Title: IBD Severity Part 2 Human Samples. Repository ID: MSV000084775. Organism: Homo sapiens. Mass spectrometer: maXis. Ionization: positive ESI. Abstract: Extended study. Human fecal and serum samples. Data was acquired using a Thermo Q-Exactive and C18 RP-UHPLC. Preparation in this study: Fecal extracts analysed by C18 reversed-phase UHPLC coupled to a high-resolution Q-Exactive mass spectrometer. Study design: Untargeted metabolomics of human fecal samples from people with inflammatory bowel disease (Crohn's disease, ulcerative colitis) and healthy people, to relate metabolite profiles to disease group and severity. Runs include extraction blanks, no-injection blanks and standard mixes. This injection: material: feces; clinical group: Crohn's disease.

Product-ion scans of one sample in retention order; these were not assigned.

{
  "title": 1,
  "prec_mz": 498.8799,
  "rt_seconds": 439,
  "peaks": [[161.1357, 1780], [175.1485, 2702], [423.3635, 6352], [441.3751, 2527], [469.8607, 1604], [478.8502, 1802], [479.3225, 1802], [487.3620, 9999], [487.8669, 5317], [488.3640, 2636], [489.8607, 1714], [496.3601, 6284], [496.8654, 9823], [497.3548, 4130]]
}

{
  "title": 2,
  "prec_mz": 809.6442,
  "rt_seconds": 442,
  "peaks": [[348.2436, 476], [351.2509, 9999], [352.2550, 2492], [353.2528, 507], [435.2061, 218], [436.2077, 308], [481.3705, 1339], [482.3700, 619]]
}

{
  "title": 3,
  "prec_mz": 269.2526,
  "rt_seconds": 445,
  "peaks": [[67.0543, 4426], [69.0703, 7631], [79.0543, 9911], [81.0695, 7729], [83.0849, 5917], [91.0535, 3249], [93.0691, 9999], [95.0854, 8603], [97.0645, 5268], [97.1013, 3315], [107.0856, 6064], [121.1008, 4448], [125.0952, 2367], [135.1156, 5800]]
}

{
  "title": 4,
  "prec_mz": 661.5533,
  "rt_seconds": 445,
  "peaks": [[107.0867, 672], [109.1001, 1096], [199.1653, 692], [219.2100, 3215], [220.2153, 692], [237.2212, 5405], [238.2227, 712], [269.2478, 9999], [270.2519, 908], [309.2417, 1016], [339.2676, 752], [357.2778, 3977], [358.2810, 664], [372.2122, 620]]
}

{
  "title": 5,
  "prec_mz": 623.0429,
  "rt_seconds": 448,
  "peaks": [[331.9585, 694], [355.2641, 5080], [356.2701, 1303], [393.9793, 1537], [413.9701, 783], [415.9709, 1277], [455.9857, 2185], [475.9941, 1550], [477.9907, 2941], [540.0057, 9999], [541.0115, 1010], [558.0151, 3484], [559.3309, 1152], [577.3417, 684]]
}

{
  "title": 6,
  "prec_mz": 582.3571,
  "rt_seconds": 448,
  "peaks": [[249.2225, 559], [277.1410, 881], [277.2181, 588], [355.2664, 891], [356.2758, 550], [393.1782, 626], [541.3165, 1876], [542.3355, 825], [542.6347, 588], [559.3294, 9999], [560.3419, 2142], [561.3431, 730], [577.3384, 5073], [579.3506, 663]]
}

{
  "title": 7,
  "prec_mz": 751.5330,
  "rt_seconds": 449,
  "peaks": [[262.9193, 3171], [357.2791, 6285], [358.2827, 4481], [368.1786, 3553], [592.4410, 9999], [593.4338, 5628], [610.4481, 3389], [748.4745, 4317]]
}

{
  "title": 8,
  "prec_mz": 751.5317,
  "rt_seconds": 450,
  "peaks": [[262.9171, 518], [294.9649, 509], [377.2589, 581], [592.4305, 626], [593.4385, 1332], [751.5206, 9999]]
}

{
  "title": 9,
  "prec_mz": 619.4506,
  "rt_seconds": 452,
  "peaks": [[269.9337, 419], [289.9444, 419], [331.9583, 994], [353.9593, 585], [393.9695, 1385], [413.9769, 644], [415.9732, 889], [455.9859, 1700], [457.9902, 478], [475.9910, 1374], [477.9886, 2717], [540.0051, 9999], [541.0051, 696], [558.0134, 2319]]
}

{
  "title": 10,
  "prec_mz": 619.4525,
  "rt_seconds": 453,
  "peaks": [[311.9541, 434], [331.9523, 945], [351.9614, 508], [353.9641, 505], [373.9626, 653], [393.9709, 1515], [413.9740, 1884], [415.9739, 1241], [455.9875, 1518], [475.9966, 2907], [477.9905, 4082], [540.0040, 9999], [541.0054, 696], [558.0164, 3685]]
}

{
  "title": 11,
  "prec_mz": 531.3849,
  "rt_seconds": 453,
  "peaks": [[249.1378, 431], [293.2150, 483], [329.2008, 372], [483.4080, 332], [529.3503, 721], [531.3865, 9999]]
}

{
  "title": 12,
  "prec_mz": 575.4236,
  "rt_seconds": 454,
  "peaks": [[516.4308, 6442], [573.3915, 9999]]
}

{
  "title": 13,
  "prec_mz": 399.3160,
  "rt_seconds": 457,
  "peaks": [[131.0965, 523], [311.2980, 1101], [337.2065, 780], [399.3103, 9999]]
}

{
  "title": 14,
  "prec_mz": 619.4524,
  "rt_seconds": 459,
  "peaks": [[289.9409, 531], [290.9319, 544], [331.9510, 895], [333.9538, 695], [351.9589, 964], [393.9704, 1063], [413.9789, 1266], [415.9708, 1177], [455.9868, 1485], [475.9921, 1810], [477.9885, 3725], [540.0051, 9999], [541.0096, 712], [558.0176, 2453]]
}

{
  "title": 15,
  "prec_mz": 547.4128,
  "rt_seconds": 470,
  "peaks": [[293.1768, 2995], [294.1826, 562], [311.1880, 9999], [312.1924, 1689], [329.1997, 5947], [330.2047, 1189], [331.2093, 303], [527.3632, 297], [544.3512, 216], [545.3768, 2110]]
}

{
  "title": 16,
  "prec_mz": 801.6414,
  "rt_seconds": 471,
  "peaks": [[293.1797, 3918], [294.1835, 901], [311.1889, 9999], [312.1926, 2033], [313.1826, 541], [329.1994, 9062], [330.2026, 1288], [331.1995, 396], [333.1918, 340], [439.2411, 319], [547.3293, 309], [547.4048, 2219], [548.4113, 1328], [799.4336, 314]]
}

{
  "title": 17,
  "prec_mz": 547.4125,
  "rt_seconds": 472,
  "peaks": [[293.1778, 3728], [294.1820, 1155], [303.1570, 204], [311.1894, 9999], [312.1888, 2138], [329.1996, 6313], [330.2035, 599], [331.2013, 301], [389.2658, 298], [527.3691, 258], [544.3715, 553], [545.3807, 2013]]
}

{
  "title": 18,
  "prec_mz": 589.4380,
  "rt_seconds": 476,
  "peaks": [[137.0634, 250], [329.2036, 196], [353.2676, 220], [393.2179, 196], [411.3665, 402], [519.2626, 355], [555.8752, 193], [587.4029, 446], [589.4294, 9999]]
}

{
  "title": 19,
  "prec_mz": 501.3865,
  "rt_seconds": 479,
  "peaks": [[197.0808, 6812], [339.2268, 9999], [340.2311, 4875], [344.2122, 4750], [357.2316, 4000], [467.1548, 4687], [499.2827, 7937]]
}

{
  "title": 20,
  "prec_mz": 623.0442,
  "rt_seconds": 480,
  "peaks": [[289.9422, 553], [331.9553, 793], [351.9623, 1085], [393.9691, 1443], [413.9763, 721], [415.9746, 958], [455.9848, 1959], [457.9827, 454], [475.9961, 1620], [477.9917, 3177], [478.9872, 447], [540.0082, 9999], [541.0125, 1137], [558.0164, 2725]]
}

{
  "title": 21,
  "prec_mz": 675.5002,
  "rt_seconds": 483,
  "peaks": [[197.0769, 577], [319.1908, 4306], [337.2040, 9999], [338.2089, 2362], [339.2191, 6005], [340.2250, 2285], [341.2088, 630], [355.2173, 715], [357.2315, 769], [358.2323, 900], [395.2469, 669], [399.2525, 461], [672.4385, 446], [673.4622, 1354]]
}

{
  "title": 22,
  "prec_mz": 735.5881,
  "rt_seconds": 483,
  "peaks": [[376.2723, 1170], [376.7751, 676], [379.2823, 9999], [380.2855, 2386], [381.2914, 373]]
}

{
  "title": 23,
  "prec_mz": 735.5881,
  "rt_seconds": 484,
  "peaks": [[376.2737, 1059], [376.7735, 510], [379.2818, 9999], [380.2843, 2756], [381.2866, 260]]
}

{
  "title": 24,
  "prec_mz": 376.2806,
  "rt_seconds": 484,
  "peaks": [[83.0850, 1180], [95.0845, 1728], [112.0285, 1821], [121.1017, 1188], [131.0034, 1157], [135.1175, 1296], [207.1310, 1219], [223.0503, 3310], [244.1523, 2376], [265.2557, 1188], [321.2086, 3210], [322.2126, 1003], [339.2216, 9999], [357.2310, 3410]]
}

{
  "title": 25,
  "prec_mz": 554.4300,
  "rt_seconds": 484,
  "peaks": [[198.8643, 266], [244.1513, 402], [339.2191, 320], [376.2731, 9999], [376.7766, 3715], [377.2771, 1176], [377.7794, 768], [378.2702, 304], [395.2408, 467], [551.2565, 211]]
}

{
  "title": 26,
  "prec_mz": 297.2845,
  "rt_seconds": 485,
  "peaks": [[67.0540, 3571], [69.0704, 3195], [79.0546, 3134], [81.0697, 5248], [83.0856, 6025], [93.0699, 9999], [95.0851, 8271], [97.0639, 4794], [97.1012, 3423], [107.0849, 7782], [108.0885, 2323], [109.1006, 3554], [121.1016, 7807], [135.1161, 4514]]
}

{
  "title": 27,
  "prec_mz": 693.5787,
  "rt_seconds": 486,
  "peaks": [[325.7646, 270], [337.2239, 241], [337.2715, 9999], [338.2752, 2336], [339.2760, 312], [355.2041, 213], [355.2650, 537], [376.2722, 912], [376.7782, 466], [377.2688, 227], [378.2899, 227], [379.2823, 7270], [380.2850, 1534], [381.2782, 350]]
}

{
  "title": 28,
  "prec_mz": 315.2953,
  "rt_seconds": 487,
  "peaks": [[69.0698, 5883], [79.0539, 4462], [81.0695, 4675], [83.0852, 6533], [93.0693, 6440], [95.0848, 7704], [97.0648, 5014], [97.1011, 5737], [107.0850, 7031], [109.1011, 2756], [111.0795, 2342], [121.1008, 9999], [135.1160, 7856], [149.1322, 4365]]
}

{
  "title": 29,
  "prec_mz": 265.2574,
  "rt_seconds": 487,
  "peaks": [[67.0542, 3235], [69.0692, 3654], [77.0387, 1774], [79.0538, 8036], [81.0692, 9101], [83.0853, 3100], [91.0541, 3574], [93.0696, 9892], [95.0853, 9999], [107.0847, 6772], [109.1015, 2204], [121.1012, 3764], [135.1165, 2527], [149.1331, 1478]]
}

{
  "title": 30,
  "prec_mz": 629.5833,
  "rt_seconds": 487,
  "peaks": [[97.1010, 358], [111.1168, 399], [121.1010, 527], [135.1158, 765], [149.1319, 684], [153.1266, 366], [163.1481, 586], [177.1632, 394], [247.2421, 4423], [248.2456, 886], [265.2528, 5898], [266.2558, 1153], [297.2789, 9999], [298.2820, 1894]]
}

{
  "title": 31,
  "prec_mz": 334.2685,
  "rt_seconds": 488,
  "peaks": [[95.0861, 1443], [111.1153, 2551], [135.1165, 3396], [149.1325, 2671], [163.1483, 2121], [177.1633, 1291], [186.1263, 1930], [195.1316, 2959], [247.2413, 2544], [265.2524, 2025], [303.1978, 1977], [321.2113, 9999], [322.2125, 2025], [323.2268, 1810]]
}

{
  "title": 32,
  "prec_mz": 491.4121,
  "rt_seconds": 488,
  "peaks": [[265.2506, 901], [316.2528, 9135], [316.7524, 1291], [321.2093, 1044], [325.2583, 5400], [325.7603, 2571], [334.2624, 9999], [334.7642, 6122], [335.2616, 1972], [339.2236, 851], [353.2368, 1941], [354.2391, 785], [357.2340, 1477], [371.2483, 2208]]
}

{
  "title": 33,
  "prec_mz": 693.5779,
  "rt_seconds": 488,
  "peaks": [[337.2091, 271], [337.2716, 9999], [338.2771, 1132], [339.2791, 222], [349.1768, 256], [355.7686, 472], [367.1895, 240], [376.2743, 1028], [376.3163, 304], [376.7747, 314], [379.2805, 5566], [380.2857, 1444], [381.2869, 377]]
}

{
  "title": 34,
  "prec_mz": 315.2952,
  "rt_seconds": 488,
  "peaks": [[67.0540, 2829], [69.0703, 6650], [79.0539, 4880], [81.0700, 5248], [83.0858, 5390], [93.0696, 9296], [95.0855, 7426], [97.0645, 4279], [97.1010, 5414], [107.0853, 7699], [109.1008, 3266], [121.1008, 9999], [135.1164, 7358], [149.1327, 2824]]
}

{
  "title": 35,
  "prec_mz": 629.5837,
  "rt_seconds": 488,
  "peaks": [[95.0852, 526], [97.1008, 656], [111.1165, 488], [121.1006, 759], [135.1163, 948], [149.1320, 1017], [153.1268, 477], [163.1481, 643], [247.2418, 5151], [248.2458, 976], [265.2526, 6401], [266.2558, 1418], [297.2792, 9999], [298.2825, 2098]]
}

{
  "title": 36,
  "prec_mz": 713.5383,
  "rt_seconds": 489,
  "peaks": [[80.9465, 1483], [82.9445, 971], [337.2692, 2295], [381.2338, 1758], [383.2429, 475], [395.2390, 380], [397.2284, 718], [399.2426, 9999], [400.2468, 2090], [401.2443, 565], [403.2841, 1008], [417.2499, 7514], [418.2530, 1974], [419.2620, 422]]
}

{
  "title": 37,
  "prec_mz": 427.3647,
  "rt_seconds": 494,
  "peaks": [[69.0671, 590], [109.1015, 984], [121.1011, 598], [135.0778, 1189], [136.0901, 598], [137.0966, 1905], [149.0955, 1189], [159.0815, 693], [163.1114, 1323], [165.0908, 9999], [166.0945, 732], [175.1120, 716], [203.1044, 906], [205.1238, 1315]]
}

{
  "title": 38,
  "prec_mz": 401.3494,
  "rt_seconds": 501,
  "peaks": [[80.9477, 281], [95.0868, 268], [109.0647, 487], [119.0822, 277], [137.0593, 9999], [138.0621, 880], [151.0745, 724], [163.0760, 1582], [177.0910, 1372], [191.1072, 1068], [248.9258, 259]]
}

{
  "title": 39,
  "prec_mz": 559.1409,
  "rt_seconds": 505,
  "peaks": [[73.0450, 2186], [207.0297, 2787], [223.0601, 5327], [224.0634, 3115], [225.0612, 9999], [226.0452, 3414], [227.0367, 2268], [268.9988, 2404], [287.0040, 3742], [299.0549, 2104], [300.0605, 3414], [301.0574, 7567], [357.0708, 5108], [521.3298, 2759]]
}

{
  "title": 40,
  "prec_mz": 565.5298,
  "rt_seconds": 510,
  "peaks": [[95.0849, 1816], [97.1002, 1727], [109.1003, 2068], [121.1014, 2489], [135.1174, 2539], [149.1320, 1949], [151.1498, 1123], [163.1471, 1539], [177.1635, 1321], [191.1770, 1523], [247.2429, 4126], [248.2492, 1296], [265.2525, 9999], [266.2597, 2058]]
}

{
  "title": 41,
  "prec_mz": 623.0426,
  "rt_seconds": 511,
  "peaks": [[289.9439, 616], [291.9377, 487], [331.9561, 634], [333.9515, 620], [351.9625, 652], [393.9692, 1923], [413.9771, 1572], [415.9695, 1396], [455.9874, 1813], [475.9949, 1609], [477.9886, 3904], [540.0054, 9999], [541.0070, 984], [558.0168, 3444]]
}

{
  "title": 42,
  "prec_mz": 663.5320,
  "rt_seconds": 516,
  "peaks": [[147.1188, 519], [149.1334, 504], [159.1181, 431], [213.1674, 417], [245.1570, 1053], [255.2303, 555], [355.2635, 9999], [356.2678, 1506]]
}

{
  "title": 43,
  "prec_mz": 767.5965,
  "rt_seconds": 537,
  "peaks": [[135.1180, 230], [176.1185, 222], [215.1833, 333], [243.1729, 371], [244.2114, 306], [339.2651, 1340], [340.2761, 433], [357.2793, 9999], [358.2816, 3618], [359.2877, 685], [375.2829, 230], [376.2929, 325], [713.5457, 490]]
}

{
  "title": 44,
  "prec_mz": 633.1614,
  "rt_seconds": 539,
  "peaks": [[184.8901, 4667], [207.0314, 4055], [223.0607, 4500], [225.0604, 5553], [287.0051, 4334], [300.0648, 4109], [329.2439, 3332], [355.0715, 3666], [356.0668, 6389], [357.0704, 9999], [358.0707, 3278], [361.0345, 5220], [431.0769, 3777], [629.4851, 6497]]
}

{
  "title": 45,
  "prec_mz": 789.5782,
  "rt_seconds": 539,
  "peaks": [[355.1886, 9999]]
}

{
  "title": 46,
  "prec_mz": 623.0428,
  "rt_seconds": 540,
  "peaks": [[287.9510, 756], [299.0618, 925], [331.9569, 885], [355.0719, 1148], [393.9723, 1445], [413.9763, 1108], [415.9739, 1165], [455.9897, 1715], [475.9928, 1925], [477.9893, 4264], [478.9912, 1000], [540.0056, 9999], [541.0092, 1023], [558.0126, 2914]]
}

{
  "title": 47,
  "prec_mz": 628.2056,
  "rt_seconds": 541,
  "peaks": [[73.0464, 2184], [223.0637, 3862], [224.0661, 1434], [225.0450, 1048], [281.0532, 1183], [285.0089, 2203], [297.0809, 1178], [299.0632, 4765], [355.0696, 9999], [356.0698, 3601], [357.0695, 2473], [359.0272, 3571], [371.1014, 2868], [373.0917, 1178]]
}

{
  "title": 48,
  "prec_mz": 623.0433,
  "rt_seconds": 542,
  "peaks": [[331.9565, 1180], [351.9595, 1021], [355.0686, 884], [393.9694, 1645], [413.9758, 1112], [415.9729, 1217], [455.9897, 1522], [457.9881, 895], [475.9943, 2190], [477.9892, 3771], [478.9815, 976], [540.0058, 9999], [541.0028, 1030], [558.0142, 3483]]
}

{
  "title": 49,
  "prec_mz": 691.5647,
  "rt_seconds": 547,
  "peaks": [[121.1050, 382], [131.0846, 447], [199.1445, 370], [213.1653, 376], [215.1778, 358], [245.1557, 734], [247.1770, 388], [283.2650, 388], [337.2530, 501], [355.2634, 9999], [356.2668, 2403], [373.2682, 1157], [688.4319, 537]]
}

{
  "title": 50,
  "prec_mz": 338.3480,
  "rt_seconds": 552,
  "peaks": [[69.0696, 9257], [79.0542, 3518], [81.0699, 5585], [83.0853, 9999], [93.0694, 5800], [95.0853, 6410], [97.0643, 5097], [97.1007, 7602], [100.0752, 4992], [107.0850, 4421], [114.0911, 3593], [121.1010, 5248], [135.1163, 5263], [149.1320, 3564]]
}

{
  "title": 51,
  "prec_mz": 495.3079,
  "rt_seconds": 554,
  "peaks": [[158.1539, 504], [184.8910, 654], [305.1492, 489], [495.3028, 9999]]
}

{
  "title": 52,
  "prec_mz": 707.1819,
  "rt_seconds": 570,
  "peaks": [[91.0570, 3124], [223.0633, 3064], [285.0079, 7616], [299.0645, 5445], [355.0683, 6486], [356.0687, 5712], [357.0673, 9999], [358.0665, 3064], [359.0266, 4077], [360.0234, 3036], [361.0201, 3481], [371.1031, 3096], [430.0879, 3124], [431.0837, 4880]]
}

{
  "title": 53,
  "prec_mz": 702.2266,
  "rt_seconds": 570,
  "peaks": [[149.0439, 1276], [223.0638, 4423], [225.0446, 1539], [281.0507, 1182], [285.0115, 1797], [299.0615, 2488], [341.0181, 1562], [355.0704, 9999], [356.0707, 4797], [357.0688, 1578], [359.0251, 2939], [360.0268, 1601], [371.1006, 3117], [429.0908, 4253]]
}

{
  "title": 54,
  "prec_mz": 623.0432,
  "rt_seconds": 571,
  "peaks": [[290.9237, 541], [351.9601, 900], [353.9631, 560], [393.9707, 1916], [395.9658, 581], [413.9747, 983], [415.9707, 1581], [455.9855, 2057], [475.9933, 2397], [477.9898, 3783], [478.9937, 512], [540.0047, 9999], [541.0128, 1099], [558.0153, 4050]]
}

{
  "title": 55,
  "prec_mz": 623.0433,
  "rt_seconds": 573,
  "peaks": [[269.9404, 586], [289.9433, 532], [331.9552, 826], [351.9640, 749], [353.9525, 423], [393.9730, 1741], [413.9769, 1391], [415.9783, 758], [455.9858, 1587], [475.9943, 1728], [477.9900, 3810], [540.0057, 9999], [541.0098, 1075], [558.0150, 2523]]
}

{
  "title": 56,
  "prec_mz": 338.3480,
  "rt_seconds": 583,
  "peaks": [[69.0699, 5205], [79.0541, 3371], [81.0701, 6489], [83.0854, 9999], [93.0695, 7563], [95.0857, 6015], [97.0652, 3437], [97.1005, 5898], [100.0749, 3576], [107.0851, 3845], [109.1003, 3466], [121.1011, 4956], [125.0956, 3667], [135.1165, 4235]]
}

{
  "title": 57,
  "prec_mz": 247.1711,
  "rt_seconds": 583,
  "peaks": [[66.0338, 961], [76.9330, 995], [83.0611, 2209], [124.0862, 9999], [125.0892, 829], [137.9728, 498], [148.0879, 1886]]
}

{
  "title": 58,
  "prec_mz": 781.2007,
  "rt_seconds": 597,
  "peaks": [[190.8996, 4001], [223.0641, 6680], [224.0644, 3533], [285.0081, 6849], [299.0671, 4213], [355.0672, 4001], [356.0713, 9999], [357.0700, 8470], [360.0279, 4298], [371.1018, 8764], [429.0838, 5108], [430.1021, 4467], [431.0948, 4042], [447.1134, 3702]]
}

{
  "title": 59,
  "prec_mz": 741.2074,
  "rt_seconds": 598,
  "peaks": [[149.0443, 1846], [221.0827, 1648], [225.0449, 1846], [239.0957, 1678], [281.0476, 2044], [299.0604, 9999], [300.0602, 2265], [301.0576, 1404], [341.0189, 1625], [355.0703, 2463], [359.0270, 4143], [360.0278, 1564], [415.0332, 2265], [429.0894, 2380]]
}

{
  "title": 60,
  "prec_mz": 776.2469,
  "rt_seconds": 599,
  "peaks": [[223.0641, 3029], [285.0088, 1210], [297.0849, 1437], [299.0635, 3132], [341.0160, 1171], [355.0705, 9999], [356.0707, 2495], [357.0693, 1534], [359.0292, 2566], [371.1005, 4284], [373.1016, 1074], [429.0893, 2026], [430.0922, 1179], [445.1166, 1261]]
}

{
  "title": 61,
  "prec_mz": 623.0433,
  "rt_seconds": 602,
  "peaks": [[289.9453, 835], [331.9540, 1032], [351.9580, 491], [353.9506, 606], [393.9697, 2135], [413.9761, 1247], [415.9784, 685], [455.9896, 1633], [457.9821, 541], [475.9933, 1748], [477.9878, 4375], [540.0071, 9999], [541.0089, 618], [558.0188, 3672]]
}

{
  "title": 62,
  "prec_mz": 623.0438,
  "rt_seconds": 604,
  "peaks": [[125.9909, 547], [331.9523, 896], [351.9604, 876], [393.9731, 1614], [413.9780, 988], [414.9800, 469], [415.9746, 861], [455.9881, 1719], [457.9822, 498], [475.9930, 2038], [477.9901, 3683], [540.0059, 9999], [541.0085, 1021], [558.0176, 3068]]
}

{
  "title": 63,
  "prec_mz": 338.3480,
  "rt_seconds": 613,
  "peaks": [[69.0700, 8163], [79.0539, 3767], [81.0695, 4331], [83.0852, 9999], [93.0695, 6166], [97.0641, 3730], [97.1009, 6738], [100.0753, 2893], [109.1012, 2907], [111.0804, 3347], [114.0909, 4104], [121.1002, 5395], [125.0953, 3957], [135.1173, 4589]]
}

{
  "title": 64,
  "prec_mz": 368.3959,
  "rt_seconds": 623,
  "peaks": [[71.0855, 8099], [74.0617, 3732], [88.0782, 9298], [97.1022, 5314], [102.0918, 9999], [115.9662, 3986], [116.9833, 4175], [121.1032, 7529], [144.1413, 3861], [197.0814, 8668], [280.1244, 3798], [295.1584, 4049]]
}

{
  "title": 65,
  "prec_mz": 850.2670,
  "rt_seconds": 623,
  "peaks": [[223.0640, 2113], [281.0499, 1643], [299.0612, 2734], [341.0179, 1393], [355.0700, 9999], [356.0721, 2817], [357.0709, 2636], [359.0299, 2138], [360.0295, 1251], [371.1010, 4814], [372.1009, 2051], [429.0867, 3579], [430.0890, 1109], [445.1204, 2029]]
}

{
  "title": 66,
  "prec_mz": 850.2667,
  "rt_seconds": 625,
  "peaks": [[223.0636, 2663], [281.0511, 1039], [299.0644, 2427], [355.0701, 9999], [356.0717, 3667], [357.0676, 2123], [359.0276, 2344], [371.1022, 7275], [372.1013, 2285], [373.0993, 1671], [429.0883, 3322], [430.0875, 1499], [445.1193, 2392], [446.1232, 1106]]
}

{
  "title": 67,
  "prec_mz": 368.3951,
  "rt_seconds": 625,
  "peaks": [[83.0856, 4513], [181.0840, 4328], [237.1094, 9999], [270.2728, 4207]]
}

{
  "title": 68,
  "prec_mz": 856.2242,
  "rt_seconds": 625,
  "peaks": [[223.0636, 2904], [299.0625, 2756], [355.0710, 9232], [356.0705, 5668], [357.0690, 9999], [358.0670, 3267], [359.0261, 2033], [371.1031, 5367], [372.1022, 4968], [373.1003, 5523], [374.0983, 3368], [430.0913, 2318], [431.0861, 2357], [447.1198, 2852]]
}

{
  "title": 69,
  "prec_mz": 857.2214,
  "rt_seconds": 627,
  "peaks": [[299.0656, 1071], [301.0586, 1103], [303.0546, 873], [355.0753, 1198], [356.0721, 2697], [357.0677, 2491], [361.0290, 849], [372.1043, 1777], [373.0983, 2309], [374.0972, 1031], [375.0957, 1285], [431.0857, 1000], [432.0981, 897], [855.2027, 9999]]
}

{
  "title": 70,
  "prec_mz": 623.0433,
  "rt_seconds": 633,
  "peaks": [[125.9909, 546], [331.9533, 864], [351.9610, 871], [393.9676, 888], [413.9796, 819], [415.9733, 919], [455.9893, 1333], [457.9846, 555], [467.3002, 454], [475.9940, 1434], [477.9911, 3307], [540.0044, 9999], [541.0096, 1001], [558.0159, 2772]]
}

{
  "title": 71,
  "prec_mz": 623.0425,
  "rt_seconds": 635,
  "peaks": [[329.9579, 513], [331.9568, 827], [351.9589, 620], [353.9518, 628], [393.9713, 1030], [413.9762, 1167], [415.9727, 842], [455.9853, 1230], [475.9978, 1263], [477.9875, 3557], [478.9821, 565], [540.0056, 9999], [541.0110, 1026], [558.0165, 2283]]
}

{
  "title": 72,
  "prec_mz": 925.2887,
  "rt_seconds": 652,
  "peaks": [[223.0633, 1593], [281.0519, 1553], [299.0667, 1471], [355.0687, 7460], [356.0709, 4631], [357.0723, 2656], [359.0325, 2026], [371.0999, 9999], [372.1012, 4672], [373.0987, 1896], [429.0873, 6835], [430.0990, 1535], [445.1177, 4150], [446.1200, 1446]]
}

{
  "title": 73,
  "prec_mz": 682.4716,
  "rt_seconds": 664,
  "peaks": [[223.1064, 7431], [226.9506, 8204], [295.1516, 9613], [323.1466, 8329], [354.1274, 7431], [680.4361, 9999]]
}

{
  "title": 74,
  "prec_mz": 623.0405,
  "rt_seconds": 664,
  "peaks": [[132.9869, 1050], [158.9630, 971], [175.0329, 1037], [216.9195, 1628], [226.9511, 1115], [323.1462, 1365], [331.9554, 984], [349.9626, 997], [456.0018, 1889], [475.9902, 1982], [477.9936, 2979], [540.0035, 9999], [558.0151, 4462], [561.3425, 1129]]
}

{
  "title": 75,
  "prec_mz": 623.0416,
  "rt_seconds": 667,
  "peaks": [[90.9771, 1315], [156.9884, 1099], [177.0139, 1151], [181.1246, 1049], [226.9487, 1151], [327.1810, 1125], [393.9678, 1138], [413.9865, 1807], [415.9726, 1289], [455.9901, 1731], [475.9965, 1277], [477.9890, 3894], [540.0056, 9999], [558.0241, 1644]]
}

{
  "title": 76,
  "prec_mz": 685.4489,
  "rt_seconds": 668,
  "peaks": [[90.9763, 675], [124.0481, 472], [179.0670, 566], [209.0828, 573], [226.0443, 537], [267.1207, 776], [303.0819, 551], [630.8996, 515], [683.3857, 551], [685.4390, 9999]]
}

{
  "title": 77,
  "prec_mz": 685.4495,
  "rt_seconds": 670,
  "peaks": [[123.0419, 9999], [216.9268, 6666], [226.9460, 8286], [311.1443, 7330], [337.1715, 5713], [353.1765, 6095], [367.1809, 6380], [369.1451, 5428], [395.1643, 6380], [683.4702, 8665]]
}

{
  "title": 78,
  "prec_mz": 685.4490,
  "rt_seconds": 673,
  "peaks": [[226.9537, 9999]]
}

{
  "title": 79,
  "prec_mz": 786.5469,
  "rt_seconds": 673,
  "peaks": [[122.0981, 1920], [123.0987, 517], [124.0866, 9999], [125.0877, 1010], [459.2742, 555], [495.2653, 786], [551.3291, 1087], [552.3386, 771], [607.3938, 2536], [608.3906, 1365], [663.4510, 2798], [664.4534, 856], [783.8834, 709], [784.5408, 832]]
}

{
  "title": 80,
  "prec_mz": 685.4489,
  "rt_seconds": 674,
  "peaks": [[685.4364, 9999]]
}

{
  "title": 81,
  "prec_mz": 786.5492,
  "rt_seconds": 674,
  "peaks": [[122.0948, 3215], [124.0868, 9999], [125.0899, 904], [158.9661, 423], [184.8837, 440], [495.2577, 909], [551.3264, 1675], [607.3903, 3025], [608.3973, 2636], [663.4550, 3210], [664.4565, 2693], [665.4586, 481], [783.8625, 452], [784.5339, 614]]
}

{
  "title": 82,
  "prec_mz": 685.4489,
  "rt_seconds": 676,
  "peaks": [[685.4365, 9999]]
}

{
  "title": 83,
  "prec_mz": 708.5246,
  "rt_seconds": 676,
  "peaks": [[200.9568, 859], [216.9242, 449], [439.2046, 468], [495.2661, 3930], [496.2683, 2193], [551.3282, 6503], [552.3311, 2529], [607.3929, 9999], [608.3948, 2744], [609.3941, 575], [663.4516, 7743], [664.4582, 3969], [665.4578, 859], [705.5340, 455]]
}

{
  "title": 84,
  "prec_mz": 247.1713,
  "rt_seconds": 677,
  "peaks": [[76.9307, 477], [83.0604, 1072], [124.0870, 9999], [125.0882, 564], [148.0867, 1470]]
}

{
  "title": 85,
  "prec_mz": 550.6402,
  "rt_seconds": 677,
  "peaks": [[90.9764, 9104], [132.9864, 9642], [156.9899, 5447], [163.0735, 6695], [210.0855, 6426], [277.1453, 6163], [281.0276, 5535], [293.1350, 5178], [298.3506, 9999], [355.0367, 7678], [376.2573, 5713], [437.2641, 6251]]
}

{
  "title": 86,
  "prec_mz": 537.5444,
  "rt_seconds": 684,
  "peaks": [[137.0549, 511], [158.9596, 413], [226.9461, 462], [235.1314, 355], [237.1096, 457], [281.2942, 2173], [282.2786, 9999], [283.2770, 1648], [284.2800, 340], [299.3057, 1623], [300.3052, 608], [381.7993, 403], [535.2684, 355], [535.3395, 418]]
}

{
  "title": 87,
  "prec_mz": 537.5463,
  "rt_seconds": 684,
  "peaks": [[90.9801, 651], [148.9810, 417], [200.9516, 521], [226.9538, 721], [238.1175, 369], [281.2949, 2120], [282.2408, 380], [282.2799, 9999], [283.2810, 1692], [284.2838, 412], [297.1326, 521], [299.3044, 2429], [300.3069, 889], [381.8028, 423]]
}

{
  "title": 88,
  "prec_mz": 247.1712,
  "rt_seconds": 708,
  "peaks": [[107.0594, 1355], [124.0868, 9999], [125.0904, 640], [135.9685, 391], [148.0858, 1550]]
}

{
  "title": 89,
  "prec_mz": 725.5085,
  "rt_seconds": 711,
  "peaks": [[158.9637, 1130], [216.9250, 986], [226.9537, 809], [352.8999, 641], [354.8949, 539], [362.9301, 531], [455.3253, 557], [613.0191, 497], [685.4377, 9999], [686.4380, 5068], [687.4317, 893], [712.0720, 649]]
}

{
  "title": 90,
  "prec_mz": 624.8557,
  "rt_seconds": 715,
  "peaks": [[158.9635, 233], [218.9173, 252], [226.9525, 1022], [284.9621, 227], [621.9711, 314], [622.0306, 9999], [623.0366, 1410]]
}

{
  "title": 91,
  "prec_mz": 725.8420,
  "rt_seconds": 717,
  "peaks": [[116.9941, 542], [216.9168, 795], [226.9520, 3318], [237.1075, 1196], [243.9359, 682], [294.9464, 1019], [409.2287, 561], [420.8913, 953], [430.9159, 608], [451.1528, 729], [613.0178, 579], [685.4359, 9999], [686.4399, 3178], [687.4394, 1308]]
}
